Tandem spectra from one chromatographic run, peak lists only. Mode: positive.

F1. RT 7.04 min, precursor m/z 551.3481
551.3476(100) 548.3382(11) 548.8403(6) 549.3372(6) 133.0894(5) 247.2141(4) 121.0659(3) 89.0619(2) 549.6683(2) 407.2144(2) 495.2746(2) 177.1166(2) 451.2451(2) 124.0854(2) 291.2436(2) 165.0992(2) 549.8436(1) 248.2184(1) 144.0823(1) 166.0972(1) 85.1047(1) 147.0825(1) 155.1052(1) 287.1624(1) 548.3976(1) 209.1291(1) 363.1844(1) 508.2901(1)

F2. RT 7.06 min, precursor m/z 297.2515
183.1436(100) 95.0880(28) 169.1634(25) 109.1034(17) 251.2431(14) 81.0721(14) 184.1467(13) 121.1066(13) 135.1216(12) 169.1275(11) 153.1308(9) 93.0698(8) 79.0558(6) 279.2411(5) 141.1318(5) 127.0798(4) 107.0872(4) 151.1544(4) 123.1215(4) 137.1363(3) 131.0884(3) 183.1766(3)

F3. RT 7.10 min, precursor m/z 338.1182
338.1188(100) 105.0366(32)

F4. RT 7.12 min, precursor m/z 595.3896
595.3931(100) 592.3626(3) 133.0903(3) 177.1173(2) 592.8633(2) 593.3571(2) 89.0630(1) 121.0692(1) 407.2154(1) 247.2128(1) 451.2470(1) 563.3782(1) 571.3671(1) 297.2470(1) 495.2710(1) 593.8729(1) 149.0620(1) 147.0881(1) 210.1236(1) 291.2382(1) 221.1434(1) 188.1078(1) 155.0735(1) 144.0797(1) 571.0311(1) 408.2210(1) 117.0952(1) 209.1262(1)

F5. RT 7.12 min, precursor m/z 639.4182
639.4178(100) 133.0889(4) 636.8972(3) 636.3890(3) 177.1190(3) 637.3970(3) 89.0616(2) 144.0804(2) 636.4482(1) 247.2170(1) 147.0899(1) 451.2443(1) 337.1176(1) 341.2161(1) 407.2140(1) 121.0674(1) 184.0816(1) 221.1462(1) 166.0988(1) 124.0840(1) 495.2723(1) 371.2174(1) 338.1182(1) 615.3862(1) 323.1929(1) 539.3071(1) 341.2808(1) 365.1528(1)

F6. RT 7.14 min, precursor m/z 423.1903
423.1892(100) 420.2942(27) 301.1508(26) 371.2212(13) 353.2076(8) 421.2933(7) 302.1527(6) 324.3369(5) 180.9959(3) 105.0387(3) 420.2462(2)

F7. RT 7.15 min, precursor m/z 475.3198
473.3583(100) 475.3194(49) 472.3104(10) 472.8179(6)

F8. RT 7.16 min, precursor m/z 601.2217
601.2214(100) 381.1057(26) 233.0846(18) 479.1808(5) 382.1079(5) 133.0889(3) 234.0893(3) 365.1475(2) 599.3751(2) 149.0638(1) 105.0367(1) 261.1189(1) 480.1815(1) 89.0614(1) 177.1175(1) 261.2301(1) 163.0818(1)

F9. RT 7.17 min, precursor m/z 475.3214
473.3592(100) 475.3207(83) 472.3080(16) 472.8102(10) 133.0873(5) 89.0631(3)

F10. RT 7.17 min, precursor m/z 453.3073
453.3070(100) 450.2979(31) 450.7971(15) 133.0890(9) 451.3094(8) 251.0653(4) 189.0517(4) 251.0894(3) 451.8039(3) 375.2051(3) 233.0768(3) 428.7966(3) 371.2300(2) 105.0376(2) 428.2953(2) 277.1004(2)

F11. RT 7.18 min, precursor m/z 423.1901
423.1897(100) 420.2914(32) 301.1496(32) 371.2224(20) 353.2068(11) 339.2313(8) 302.1576(7) 421.2937(6) 335.2019(6) 180.9986(6) 324.3324(6) 372.2237(5) 375.2058(5)

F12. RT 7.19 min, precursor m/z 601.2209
601.2213(100) 381.1052(19) 233.0847(15) 479.1808(12) 480.1833(4) 382.1074(3) 234.0894(3) 261.1182(2) 365.1486(2) 133.0903(1) 163.0798(1) 89.0617(1) 421.1346(1) 599.3692(1) 409.1478(1) 149.0627(1) 383.1117(1) 171.0465(1) 481.1898(1) 105.0379(1)

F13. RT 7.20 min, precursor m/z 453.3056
453.3036(100) 450.2975(27) 450.7994(17) 133.0891(7) 451.3013(5) 89.0613(4) 149.0673(3) 207.0616(3) 289.1722(2)

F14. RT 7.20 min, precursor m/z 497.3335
497.3325(100) 494.3262(14) 494.8264(8) 495.3273(6) 89.0617(5) 133.0905(4) 177.1191(2) 144.0806(2) 433.2095(2) 196.0937(2) 241.2237(1) 221.1476(1) 340.2201(1) 207.0561(1)

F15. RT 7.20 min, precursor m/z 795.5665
795.5660(100) 793.5521(1) 133.0883(1)

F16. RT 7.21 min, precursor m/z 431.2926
429.3305(100) 431.2910(38) 428.7855(19) 428.2848(17) 133.0884(7) 406.2686(4) 251.0879(4) 215.0276(4)

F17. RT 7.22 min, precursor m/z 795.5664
795.5664(100) 793.5507(1) 793.4922(1)

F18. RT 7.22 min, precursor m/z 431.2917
429.3304(100) 431.2903(32) 428.2820(28) 428.7845(19) 133.0895(4) 251.0901(4) 277.1058(4) 309.2860(3) 233.0732(3)

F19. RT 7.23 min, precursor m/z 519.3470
519.3455(100) 517.3862(62) 516.3394(11) 516.8386(7) 133.0895(3) 177.1139(3) 89.0615(2)

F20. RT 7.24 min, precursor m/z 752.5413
752.5420(100) 749.5204(3) 750.5280(2) 749.4612(2)

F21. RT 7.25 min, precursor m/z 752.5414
752.5433(100) 749.5176(2)

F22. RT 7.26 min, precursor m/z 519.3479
519.3459(100) 517.3817(27) 516.3395(9) 516.8356(9) 133.0904(4) 89.0605(2) 362.2454(1) 449.1787(1) 451.1817(1)

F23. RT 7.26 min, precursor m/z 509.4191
507.3423(100) 133.0892(29) 89.0620(11) 177.1153(5) 327.2084(4)

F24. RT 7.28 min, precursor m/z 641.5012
133.0895(100) 89.0612(83) 177.1184(62) 639.4262(48) 85.1038(14) 178.1183(13) 221.1434(12) 134.0907(12) 459.2920(11) 592.3936(9) 127.1552(8) 362.2448(8) 227.2443(7) 371.2341(7) 340.2294(7) 111.1215(7) 99.1201(7) 161.1262(7) 87.0467(6) 131.0720(6) 315.3012(6) 113.1356(6) 638.4087(6) 271.2742(5) 639.8946(5)

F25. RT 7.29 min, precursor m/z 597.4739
133.0892(100) 381.1039(48) 89.0614(37) 177.1173(37) 595.3965(34) 233.0827(27) 479.1786(20) 149.0645(11) 415.2712(8) 594.4042(8) 221.1463(7) 111.1192(7) 371.2362(7) 163.0816(6) 382.1139(6) 407.0734(6) 134.0895(6) 99.1213(5) 85.1028(5) 183.2168(5) 583.4639(5) 71.0840(4) 193.0902(4) 271.2795(4) 125.1344(4) 595.2952(4) 127.1510(4) 571.3388(4)

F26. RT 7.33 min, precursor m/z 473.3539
473.3578(100) 133.0882(3) 177.1171(1) 89.0620(1) 453.2076(1) 450.2969(1) 251.0860(1) 85.1036(1) 471.3366(1) 289.1720(1) 470.2997(1) 318.2135(1) 450.8021(1) 233.0780(1) 470.7863(1)

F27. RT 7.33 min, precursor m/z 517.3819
517.3848(100) 133.0879(2) 515.3718(2) 514.3206(1) 515.3226(1) 89.0623(1) 117.0937(1) 233.0782(1) 494.3250(1) 144.0807(1) 177.1175(1) 514.8204(1) 449.1806(1) 289.1738(1) 251.0918(1)

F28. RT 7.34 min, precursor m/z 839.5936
839.5936(100) 837.5850(1) 836.6447(1)

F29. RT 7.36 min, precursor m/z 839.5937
839.5945(100) 837.5750(1) 133.0888(1)

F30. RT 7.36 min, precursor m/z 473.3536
473.3579(100) 471.3467(3) 177.1160(2) 89.0600(2) 133.0876(1) 117.0959(1) 277.1084(1) 115.0775(1) 318.2130(1) 428.2924(1)

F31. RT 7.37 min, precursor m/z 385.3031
385.3043(100) 362.2425(8) 233.0743(6) 251.0853(6) 277.1038(6) 183.0844(4) 207.0604(4) 163.0333(4) 293.1483(3) 161.0681(3) 205.1021(2) 365.1584(2) 321.1265(2) 189.0472(2) 181.0446(2) 275.2029(2)

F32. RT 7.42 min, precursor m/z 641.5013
325.2081(100) 337.1140(68) 133.0890(17) 326.2119(15) 338.1182(13) 89.0609(10) 177.1170(7)

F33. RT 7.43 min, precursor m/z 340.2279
340.2282(100) 105.0365(34) 251.0879(28) 163.0789(24) 277.1060(22) 207.0588(19) 233.0757(17) 318.2149(13) 227.1098(12) 298.2826(11) 205.0935(9) 321.1326(9) 163.0322(8) 189.0495(8) 183.0811(6) 338.1154(6) 249.1228(6) 161.0683(6) 225.0687(5) 181.0414(5) 280.2740(5) 252.1731(5) 318.7146(5) 274.1899(4) 208.0633(3) 145.0228(3) 303.1226(3)

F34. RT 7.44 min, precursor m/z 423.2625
180.9948(100) 152.9990(47) 162.9834(33) 199.0058(16) 134.9876(11) 181.9979(5) 237.0581(5)

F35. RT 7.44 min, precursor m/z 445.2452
443.3469(100) 445.2447(15) 389.1815(7) 315.1060(5) 179.0728(4) 333.1174(3) 259.0420(3)

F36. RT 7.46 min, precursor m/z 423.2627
180.9947(100) 152.9989(52) 162.9838(35) 199.0060(16) 134.9878(12) 237.0591(5) 181.9980(5)

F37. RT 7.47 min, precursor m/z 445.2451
443.3466(100) 445.2446(11) 389.1813(5) 179.0734(3) 315.1056(3) 259.0426(3)

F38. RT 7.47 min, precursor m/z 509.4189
133.0885(100) 89.0613(77) 296.2009(57) 177.1171(47) 296.7007(23) 85.1039(21) 441.1604(18) 507.3211(16) 327.2113(11) 367.0883(11) 297.2042(10) 178.1224(10) 71.0899(8) 274.1914(7) 397.1745(7) 127.1507(6) 341.1138(6) 385.1107(6) 183.2153(5) 195.1288(5) 226.9447(5) 239.1561(5) 285.0511(5) 283.1883(4) 134.0946(4) 141.1644(4)

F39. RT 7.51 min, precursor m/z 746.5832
445.2453(100) 133.0887(29) 446.2488(20) 746.5829(16) 177.1171(16) 389.1805(8) 183.2162(7) 89.0612(7) 729.5491(6) 221.1438(6) 315.2984(3)

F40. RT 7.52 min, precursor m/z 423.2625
180.9947(100) 152.9991(52) 162.9836(37) 199.0064(16) 134.9874(11) 181.9976(5) 237.0598(4) 89.0610(4)

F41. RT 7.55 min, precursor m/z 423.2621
180.9946(100) 152.9989(49) 162.9835(33) 199.0056(15) 134.9871(10) 237.0584(4) 181.9968(4)

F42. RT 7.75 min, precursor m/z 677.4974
677.4982(100) 365.1448(45) 337.1144(21) 366.1479(8) 338.1177(5) 631.4067(1)

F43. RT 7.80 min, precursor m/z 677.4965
677.4972(100) 365.1449(66) 337.1134(35) 366.1487(16) 338.1156(6) 675.4767(2)

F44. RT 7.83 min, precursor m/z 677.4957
365.1448(100) 677.4957(97) 337.1118(56) 366.1463(25) 338.1149(7)

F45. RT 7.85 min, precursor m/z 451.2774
451.2761(100) 395.2166(15) 205.1662(7) 449.2615(7) 449.3240(6) 197.0144(6) 149.0637(6) 233.1577(5)

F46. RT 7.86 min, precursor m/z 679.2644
677.4961(100) 365.1441(86) 337.1130(47) 366.1481(23) 338.1149(12)

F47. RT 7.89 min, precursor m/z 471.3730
471.3734(100) 453.3487(7) 469.3187(5)

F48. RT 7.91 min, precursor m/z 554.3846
554.3838(100) 551.3735(6) 552.3729(4) 551.8764(3)

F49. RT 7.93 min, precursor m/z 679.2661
365.1446(100) 337.1122(43) 677.4971(39) 366.1462(22) 338.1139(12)

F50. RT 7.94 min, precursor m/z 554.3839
554.3820(100) 551.3874(12) 337.1078(7) 552.3759(7)

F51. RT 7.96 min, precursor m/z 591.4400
411.3714(100) 589.4406(46) 412.3744(34) 429.3846(6) 413.3796(5) 591.4484(3)

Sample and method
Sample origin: Homo sapiens
Acquired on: maXis
Preparation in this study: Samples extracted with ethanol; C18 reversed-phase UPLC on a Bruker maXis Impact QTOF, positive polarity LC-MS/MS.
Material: skin swab
Method: C18 RP-UPLC maXis Impact positive mode
Clinical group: healthy late preterm infant
Repository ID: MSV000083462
